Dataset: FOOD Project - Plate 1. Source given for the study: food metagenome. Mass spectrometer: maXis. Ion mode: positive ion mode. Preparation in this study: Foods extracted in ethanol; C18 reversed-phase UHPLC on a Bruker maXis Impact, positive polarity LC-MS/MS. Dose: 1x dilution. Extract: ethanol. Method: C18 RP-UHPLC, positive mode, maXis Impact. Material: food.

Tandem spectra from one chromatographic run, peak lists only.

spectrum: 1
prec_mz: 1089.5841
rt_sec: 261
msms:
  230.1081: 30.0
  296.1899: 38.8
  331.1537: 35.2
  395.2563: 32.3
  626.3361: 48.5
  707.3925: 38.8
  725.4022: 100.0
  726.4051: 36.7
  726.8831: 30.0
  1089.5839: 66.4

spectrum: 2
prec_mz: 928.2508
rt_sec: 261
msms:
  199.1031: 31.1
  227.0973: 100.0
  265.1489: 27.0
  326.1634: 56.9
  471.2127: 23.1
  491.2383: 97.0
  492.2404: 26.9
  690.3901: 21.2
  735.3546: 30.0
  806.3895: 18.7

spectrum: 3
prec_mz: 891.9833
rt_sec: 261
msms:
  136.0722: 64.5
  169.1293: 28.4
  181.0932: 41.9
  197.1242: 25.9
  292.1225: 100.0
  342.2310: 40.4
  421.1619: 65.0
  681.4046: 26.8
  681.9056: 20.1
  891.9842: 75.1

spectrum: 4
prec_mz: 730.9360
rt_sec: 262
msms:
  169.1296: 100.0
  197.1239: 84.6
  231.1651: 21.8
  310.2052: 16.9
  510.7917: 19.2
  559.3170: 21.0
  615.8578: 24.0
  616.3589: 19.3
  672.3983: 15.7
  730.9368: 48.3

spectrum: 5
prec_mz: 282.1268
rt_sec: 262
msms:
  85.0264: 12.1
  110.0573: 22.0
  151.0353: 54.2
  152.0672: 25.0
  152.1035: 92.1
  178.0824: 16.1
  196.0920: 15.5
  198.1076: 26.7
  236.1227: 100.0
  282.1273: 25.5

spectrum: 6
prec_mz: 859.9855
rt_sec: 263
msms:
  169.1295: 71.2
  197.1240: 51.6
  230.1077: 67.5
  258.1025: 83.8
  441.2964: 41.0
  730.9364: 55.1
  731.4383: 45.6
  850.4810: 40.2
  850.9811: 40.5
  859.9862: 100.0

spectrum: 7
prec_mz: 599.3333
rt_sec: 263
msms:
  173.1247: 32.2
  197.1238: 38.3
  217.1289: 30.2
  229.1498: 33.2
  230.1083: 49.8
  245.1226: 24.0
  296.1901: 33.2
  376.2140: 37.9
  473.2650: 100.0
  474.2680: 30.0

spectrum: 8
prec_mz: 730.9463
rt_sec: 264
msms:
  70.0648: 15.9
  169.1320: 100.0
  197.1267: 71.6
  231.1684: 20.4
  310.2097: 16.0
  510.7988: 19.7
  559.3252: 21.5
  615.8662: 21.8
  616.3682: 18.0
  730.9470: 42.8

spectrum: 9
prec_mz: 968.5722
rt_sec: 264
msms:
  298.1734: 9.0
  397.2408: 23.1
  398.2439: 5.1
  468.3133: 4.9
  473.2715: 100.0
  474.2745: 27.9
  496.3082: 30.1
  497.3113: 8.3
  572.3385: 6.7
  968.5735: 38.6

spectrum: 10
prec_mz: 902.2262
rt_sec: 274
msms:
  86.0964: 69.5
  136.0761: 89.8
  169.1336: 84.0
  183.1501: 86.4
  197.1289: 74.5
  231.1712: 81.3
  244.1296: 100.0
  742.4018: 69.2
  798.9457: 78.4
  855.4880: 87.3

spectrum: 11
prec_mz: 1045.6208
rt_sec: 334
msms:
  169.1336: 15.2
  292.1293: 25.9
  324.2287: 18.3
  421.1734: 22.3
  534.2558: 14.4
  647.3420: 18.3
  988.5774: 18.4
  989.0739: 19.1
  989.5762: 15.3
  1045.6218: 100.0

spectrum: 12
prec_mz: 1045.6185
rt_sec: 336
msms:
  136.0766: 23.4
  169.1327: 21.9
  183.1492: 20.8
  197.1286: 17.1
  211.1443: 17.9
  292.1266: 27.6
  326.2403: 17.1
  421.1736: 29.4
  989.0851: 22.6
  1045.6202: 100.0

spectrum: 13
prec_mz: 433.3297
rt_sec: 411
msms:
  147.1170: 9.4
  161.1318: 20.2
  173.1307: 9.8
  255.2105: 100.0
  256.2145: 24.7
  273.2226: 76.7
  274.2265: 21.9
  415.3205: 23.8
  416.3253: 8.0
  433.3324: 9.5

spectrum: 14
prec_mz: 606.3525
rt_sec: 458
msms:
  77.0068: 10.0
  145.0682: 28.0
  147.0474: 100.0
  148.0477: 9.5
  189.0957: 7.2
  191.0740: 20.6
  197.1288: 7.8
  213.1219: 9.2
  239.0974: 20.8
  240.0980: 8.3

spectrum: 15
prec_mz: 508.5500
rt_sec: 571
msms:
  213.1226: 3.7
  256.2701: 4.3
  284.2968: 3.4
  508.5487: 100.0
